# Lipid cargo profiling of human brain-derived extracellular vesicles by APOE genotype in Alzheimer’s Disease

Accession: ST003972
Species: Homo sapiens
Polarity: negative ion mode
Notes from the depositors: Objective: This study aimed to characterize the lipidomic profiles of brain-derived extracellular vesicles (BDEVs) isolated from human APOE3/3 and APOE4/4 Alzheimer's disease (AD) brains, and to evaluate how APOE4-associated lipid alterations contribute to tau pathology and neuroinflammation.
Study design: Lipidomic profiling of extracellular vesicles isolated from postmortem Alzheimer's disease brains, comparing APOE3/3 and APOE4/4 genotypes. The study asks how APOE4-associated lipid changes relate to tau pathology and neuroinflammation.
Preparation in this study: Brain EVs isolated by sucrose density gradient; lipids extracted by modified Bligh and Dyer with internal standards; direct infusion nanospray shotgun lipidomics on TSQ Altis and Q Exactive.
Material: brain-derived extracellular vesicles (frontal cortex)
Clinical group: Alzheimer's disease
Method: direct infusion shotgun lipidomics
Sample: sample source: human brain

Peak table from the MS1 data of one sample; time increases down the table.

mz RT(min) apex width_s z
741.505 0.41 1.1e5 35 -
823.531 0.41 1.0e5 35 -
876.652 0.41 9.7e4 15 -
854.521 0.41 8.0e4 11 -
889.580 0.41 7.5e4 20 -
756.555 0.41 5.5e4 7 -
931.639 0.42 1.1e5 25 -
919.676 0.42 8.5e4 21 -
860.675 0.42 7.0e4 17 -
899.531 0.42 6.8e4 6 -
837.624 0.42 6.7e4 7 -
827.494 0.42 6.0e4 4 -
655.564 0.42 5.7e4 7 -
783.536 0.42 5.7e4 5 -
742.498 0.43 1.3e5 21 -
827.521 0.43 8.1e4 21 -
819.552 0.43 7.4e4 8 -
744.954 0.43 7.1e4 6 -
898.509 0.44 1.1e5 35 -
818.582 0.44 1.0e5 12 -
804.516 0.44 1.0e5 36 -
807.503 0.44 9.9e4 18 -
621.357 0.44 9.8e4 16 -
794.568 0.44 9.6e4 17 -
807.538 0.44 9.3e4 9 -
656.511 0.44 8.9e4 14 -
608.321 0.44 8.4e4 32 -
711.479 0.44 8.2e4 9 -
660.554 0.44 8.2e4 5 -
890.687 0.44 7.5e4 5 -
870.515 0.44 6.9e4 9 -
736.405 0.44 6.8e4 20 -
710.623 0.44 6.7e4 29 -
587.319 0.44 6.1e4 8 -
729.384 0.44 5.7e4 14 -
744.520 0.44 1.3e5 35 1
914.586 0.44 1.3e5 9 -
820.514 0.44 1.3e5 30 1
804.541 0.44 1.2e5 9 -
844.535 0.44 1.2e5 18 -
803.528 0.44 1.2e5 35 -
851.659 0.44 1.0e5 23 -
787.569 0.44 1.0e5 36 -
817.505 0.44 9.7e4 8 -
754.517 0.44 9.7e4 13 -
881.520 0.44 8.9e4 35 -
668.576 0.44 8.6e4 14 -
756.519 0.44 8.6e4 11 -
714.501 0.44 8.1e4 14 -
947.515 0.44 8.0e4 8 -
839.642 0.44 7.5e4 19 -
847.628 0.44 7.2e4 23 -
845.631 0.44 7.2e4 39 -
846.505 0.44 7.1e4 7 -
709.944 0.44 6.7e4 6 -
863.613 0.44 6.6e4 23 -
715.571 0.44 6.5e4 4 -
872.640 0.44 6.4e4 6 -
752.558 0.45 1.2e5 10 -
751.529 0.45 1.0e5 13 1
812.510 0.45 1.0e5 12 -
870.624 0.45 6.7e4 8 -
621.444 0.45 6.7e4 6 -
823.628 0.45 6.4e4 18 -
876.937 0.45 6.3e4 16 -
592.362 0.45 6.0e4 10 -
556.305 0.48 8.2e4 34 -
779.544 0.48 7.0e4 8 -
753.564 0.48 6.6e4 4 -
563.336 0.48 6.4e4 10 -
845.611 0.48 6.4e4 3 -
891.607 0.48 6.3e4 12 -
699.479 0.48 5.9e4 12 -
674.367 0.48 5.4e4 4 -
850.666 0.49 1.2e5 35 -
798.531 0.49 9.3e4 34 -
653.493 0.49 8.6e4 38 -
835.569 0.49 8.0e4 31 -
594.342 0.49 7.4e4 25 -
763.512 0.49 6.0e4 5 -
886.655 0.49 5.9e4 11 -
718.540 0.49 5.6e4 7 -
916.620 0.49 5.1e4 4 -
742.941 0.50 7.1e4 5 -
715.004 0.50 6.1e4 5 -
631.509 0.51 9.5e4 32 -
832.514 0.51 9.2e4 6 -
622.373 0.51 8.4e4 20 -
856.499 0.51 7.7e4 15 -
819.536 0.51 7.6e4 9 -
723.518 0.51 7.3e4 24 -
781.522 0.51 6.1e4 5 -
793.504 0.51 5.9e4 3 -
968.945 0.51 5.3e4 15 -
949.567 0.51 5.0e4 12 -
659.242 0.51 4.6e4 3 -
681.579 0.51 8.3e4 29 -
629.558 0.52 8.5e4 6 -
562.315 0.52 7.5e4 7 -
701.496 0.52 5.2e4 4 -
752.559 0.53 1.2e5 6 -
711.981 0.53 8.3e4 5 -
920.926 0.53 7.7e4 12 -
851.528 0.53 6.4e4 8 -
591.404 0.53 5.2e4 6 -
792.938 0.53 5.1e4 3 -
597.430 0.53 4.7e4 6 -
900.527 0.54 9.1e4 9 -
594.964 0.54 7.1e4 5 -
658.573 0.54 6.9e4 8 -
626.952 0.54 5.3e4 6 -
876.590 0.54 5.2e4 7 -
638.368 0.54 5.1e4 4 -
715.568 0.55 5.6e4 8 -
810.946 0.55 4.8e4 4 -
828.539 0.57 6.0e4 6 -
574.497 0.57 5.0e4 4 -
627.532 0.58 7.4e4 58 -
686.604 0.58 7.3e4 43 -
737.494 0.58 6.7e4 17 -
630.561 0.58 6.4e4 6 -
899.531 0.58 6.1e4 3 -
787.856 0.58 4.9e4 6 -
942.928 0.62 5.9e4 4 -
742.941 0.62 5.3e4 6 -
843.632 0.62 4.9e4 2 -
827.493 0.62 4.7e4 5 -
554.955 0.62 4.2e4 3 -
737.511 0.62 3.8e4 5 -
754.539 0.63 1.1e5 4 -
845.611 0.63 7.0e4 16 -
770.365 0.63 6.8e4 8 -
863.613 0.63 6.2e4 21 -
754.942 0.63 4.7e4 5 -
795.520 0.64 6.5e4 4 -
870.624 0.64 5.8e4 6 -
696.374 0.64 5.4e4 7 -
830.553 0.64 4.9e4 4 -
754.576 0.64 4.9e4 3 -
804.540 0.65 1.0e5 4 -
792.938 0.65 6.0e4 7 -
899.530 0.65 4.9e4 4 -
763.511 0.65 4.4e4 5 -
772.521 0.66 5.4e4 5 -
828.538 0.69 5.9e4 6 -
891.607 0.69 5.1e4 4 -
859.664 0.70 1.3e5 9 1
792.556 0.70 1.2e5 8 -
859.534 0.70 1.1e5 13 -
744.520 0.70 1.0e5 8 -
796.600 0.70 7.5e4 15 -
909.640 0.70 6.4e4 10 -
826.560 0.70 6.3e4 12 -
661.547 0.70 6.3e4 12 -
811.570 0.70 5.5e4 7 -
947.515 0.70 5.4e4 6 -
916.620 0.70 5.1e4 13 -
863.640 0.71 1.3e5 9 -
856.499 0.71 7.7e4 4 -
837.625 0.71 7.5e4 9 -
772.535 0.71 7.3e4 5 -
854.521 0.71 6.5e4 5 -
644.960 0.71 5.9e4 4 -
823.629 0.71 5.7e4 7 -
770.365 0.71 5.4e4 5 -
648.391 0.71 5.4e4 4 -
886.655 0.71 5.0e4 6 -
852.577 0.71 1.3e5 15 -
892.646 0.71 1.1e5 13 -
721.504 0.71 1.1e5 11 -
873.680 0.71 9.1e4 14 -
794.568 0.71 6.8e4 10 -
880.611 0.71 6.5e4 9 -
603.532 0.71 5.0e4 8 -
844.535 0.72 1.1e5 11 -
711.480 0.72 6.9e4 23 2
659.948 0.72 6.3e4 9 -
647.466 0.72 5.3e4 9 -
709.442 0.72 5.2e4 9 -
779.521 0.72 4.5e4 15 -
658.369 0.72 4.4e4 2 -
920.927 0.72 4.3e4 4 -
570.466 0.73 6.4e4 4 -
859.628 0.73 5.5e4 9 -
753.506 0.73 5.0e4 12 -
788.583 0.74 6.6e4 25 -
832.515 0.74 6.4e4 8 -
699.479 0.74 5.8e4 10 -
821.858 0.74 5.4e4 10 -
872.843 0.74 4.6e4 5 -
692.944 0.75 8.2e4 7 -
860.537 0.75 6.8e4 12 -
846.622 0.75 6.7e4 15 1
727.529 0.75 6.5e4 17 -
899.531 0.75 5.1e4 7 -
782.568 0.75 4.8e4 10 -
910.555 0.76 1.2e5 8 -
840.533 0.76 1.1e5 13 -
765.553 0.76 9.4e4 12 -
599.321 0.76 8.6e4 13 -
854.503 0.76 7.7e4 24 -
650.368 0.76 6.8e4 9 -
765.528 0.76 6.6e4 5 -
805.543 0.76 6.5e4 10 -
872.639 0.76 6.2e4 6 -
629.558 0.76 6.1e4 3 -
931.639 0.76 6.1e4 29 -
828.578 0.76 5.6e4 6 -
763.512 0.76 5.4e4 9 -
744.955 0.76 5.3e4 7 -
918.544 0.76 5.2e4 3 -
881.520 0.77 8.5e4 8 -
876.590 0.77 7.2e4 12 -
714.502 0.77 7.0e4 15 -
919.676 0.77 6.3e4 12 -
772.521 0.77 5.9e4 4 -
620.357 0.77 5.8e4 6 -
819.553 0.77 5.3e4 5 -
836.946 0.77 5.2e4 19 -
817.505 0.78 8.1e4 27 -
574.497 0.78 5.5e4 9 -
620.944 0.78 5.4e4 4 -
754.577 0.78 4.9e4 13 -
866.521 0.78 4.4e4 4 -
876.652 0.78 5.0e4 5 -
622.373 0.80 6.6e4 19 -
942.928 0.80 6.5e4 15 -
642.947 0.80 6.1e4 8 -
870.551 0.80 5.9e4 5 -
842.550 0.80 5.7e4 15 -
856.499 0.80 5.0e4 3 -
773.554 0.80 4.6e4 7 -
901.547 0.81 1.3e5 9 -
915.644 0.81 1.1e5 23 -
830.553 0.81 6.5e4 7 -
676.950 0.81 5.6e4 5 -
853.848 0.81 5.6e4 4 -
570.466 0.81 4.1e4 5 -
845.611 0.85 5.9e4 3 -
715.573 0.85 4.6e4 4 -
729.564 0.87 7.6e4 19 -
892.931 0.88 9.4e4 8 -
868.952 0.88 6.2e4 11 -
592.950 0.88 5.2e4 3 -
648.392 0.88 5.1e4 4 -
712.487 0.89 1.2e5 14 -
805.543 0.89 6.3e4 5 -
742.941 0.89 6.3e4 7 -
807.538 0.89 5.0e4 3 -
778.540 0.90 1.0e5 6 -
943.806 0.90 5.8e4 6 -
751.530 0.90 5.6e4 6 -
715.004 0.90 5.5e4 9 -
780.534 0.91 1.3e5 13 -
850.667 0.91 1.1e5 5 -
826.491 0.91 8.6e4 7 -
847.663 0.91 6.6e4 12 -
587.319 0.91 6.4e4 8 -
845.537 0.91 6.4e4 7 -
900.527 0.91 6.4e4 19 -
608.357 0.91 6.1e4 4 -
563.336 0.91 5.9e4 16 -
904.950 0.91 5.8e4 6 -
688.267 0.91 5.4e4 13 -
739.005 0.91 5.2e4 4 -
621.357 0.91 5.1e4 9 -
603.533 0.91 4.7e4 4 -
862.609 0.92 1.3e5 8 -
901.547 0.92 1.0e5 5 -
700.502 0.92 1.0e5 8 -
835.569 0.92 9.7e4 5 -
851.639 0.92 9.6e4 8 -
798.531 0.92 8.3e4 23 -
608.321 0.92 7.7e4 15 -
910.940 0.92 7.5e4 8 -
773.554 0.92 7.1e4 3 -
724.530 0.92 7.0e4 5 -
839.642 0.92 6.9e4 13 -
909.642 0.92 6.9e4 13 -
795.520 0.92 6.5e4 6 -
634.337 0.92 6.5e4 20 -
753.505 0.92 6.3e4 6 -
886.654 0.92 6.0e4 7 -
737.997 0.92 6.0e4 5 -
601.324 0.92 5.8e4 22 -
914.504 0.92 5.7e4 3 -
889.581 0.92 5.5e4 4 -
594.379 0.92 5.3e4 4 -
828.538 0.92 5.2e4 6 -
988.845 0.92 5.1e4 4 -
736.406 0.92 4.8e4 6 -
764.538 0.92 4.6e4 4 -
832.515 0.92 6.9e4 12 -
655.564 0.92 6.5e4 16 -
856.498 0.92 6.0e4 8 -
819.536 0.92 5.5e4 12 -
576.955 0.92 4.7e4 8 -
823.628 0.92 4.6e4 6 -
821.518 0.93 7.3e4 16 -
755.543 0.93 6.1e4 6 -
562.315 0.93 6.0e4 8 -
866.521 0.93 5.8e4 7 -
659.947 0.94 6.0e4 9 -
638.368 0.95 6.5e4 7 -
868.608 0.95 5.7e4 4 -
847.628 0.95 5.6e4 5 -
701.496 0.95 5.5e4 9 -
697.611 0.95 5.4e4 10 -
614.529 0.95 5.1e4 4 -
846.622 0.98 6.5e4 12 -
727.493 0.98 6.5e4 11 -
861.663 0.98 1.3e5 8 -
792.555 0.98 1.0e5 10 -
653.493 0.98 8.1e4 3 -
776.944 0.98 7.7e4 22 -
919.674 0.98 7.0e4 2 -
835.647 0.98 5.8e4 10 -
660.236 0.98 5.5e4 4 -
787.856 0.98 5.3e4 6 -
793.504 0.98 5.2e4 3 -
792.938 0.99 6.0e4 7 -
812.581 1.01 5.1e4 10 -
851.660 1.03 7.1e4 16 -
818.490 1.03 5.8e4 13 -
723.982 1.03 5.4e4 7 -
842.550 1.03 4.9e4 4 -
947.515 1.03 4.8e4 4 -
745.523 1.03 4.4e4 7 -
918.669 1.04 9.3e4 6 -
699.479 1.04 6.0e4 4 -
622.373 1.04 4.8e4 6 -
674.368 1.04 4.8e4 4 -
796.601 1.04 4.7e4 17 -
770.365 1.04 4.7e4 4 -
782.568 1.04 4.1e4 7 -
793.559 1.05 4.4e4 5 -
559.954 1.05 6.6e4 8 -
960.937 1.06 1.3e5 5 -
801.549 1.06 1.3e5 4 -
819.519 1.06 1.2e5 3 -
748.502 1.06 1.1e5 4 -
915.644 1.06 1.0e5 5 -
822.529 1.06 9.9e4 4 -
992.925 1.06 8.1e4 27 -
810.946 1.06 7.6e4 47 -
765.529 1.06 7.2e4 6 -
661.547 1.06 6.7e4 14 -
805.544 1.06 6.2e4 6 -
650.368 1.06 6.1e4 5 -
756.519 1.06 5.9e4 4 -
736.405 1.06 5.8e4 4 -
845.611 1.06 5.8e4 6 -
742.941 1.06 5.7e4 7 -
592.363 1.06 5.6e4 7 -
644.559 1.06 5.4e4 3 -
692.943 1.06 5.3e4 8 -
570.466 1.06 5.1e4 7 -
876.652 1.06 5.1e4 15 -
752.535 1.06 5.0e4 4 -
727.474 1.06 5.0e4 3 -
772.521 1.06 4.9e4 6 -
803.582 1.06 4.8e4 5 -
716.299 1.06 4.6e4 7 -
756.555 1.06 4.6e4 5 -
823.630 1.06 4.2e4 3 -
765.553 1.07 9.7e4 7 -
726.482 1.07 6.8e4 4 -
826.559 1.07 6.7e4 13 -
710.623 1.07 5.5e4 13 -
891.607 1.07 5.4e4 6 -
847.663 1.07 5.1e4 4 -
821.858 1.07 4.4e4 29 -
936.843 1.07 3.7e4 7 -
649.401 1.10 4.1e4 4 -
839.642 1.10 2.7e4 3 -
920.926 1.11 3.9e4 6 -
697.611 1.11 3.9e4 12 -
641.540 1.11 3.3e4 8 -
660.955 1.11 3.2e4 5 -
827.493 1.14 4.1e4 6 -
894.945 1.14 2.7e4 2 -
790.538 1.15 8.7e4 7 -
654.949 1.15 3.6e4 6 -
779.521 1.15 3.6e4 14 -
846.504 1.16 5.4e4 13 -
798.563 1.16 5.0e4 5 -
841.536 1.16 4.6e4 6 -
727.474 1.16 3.5e4 10 -
574.497 1.16 3.5e4 14 -
700.602 1.16 3.2e4 6 -
629.558 1.16 3.1e4 4 -
649.401 1.17 2.8e4 4 -
724.487 1.18 1.2e5 3 -
806.533 1.18 1.2e5 4 -
859.534 1.18 1.0e5 4 -
803.527 1.18 9.3e4 4 -
843.596 1.18 8.7e4 4 -
582.284 1.18 8.7e4 3 -
769.503 1.18 8.5e4 4 -
865.575 1.18 7.7e4 3 -
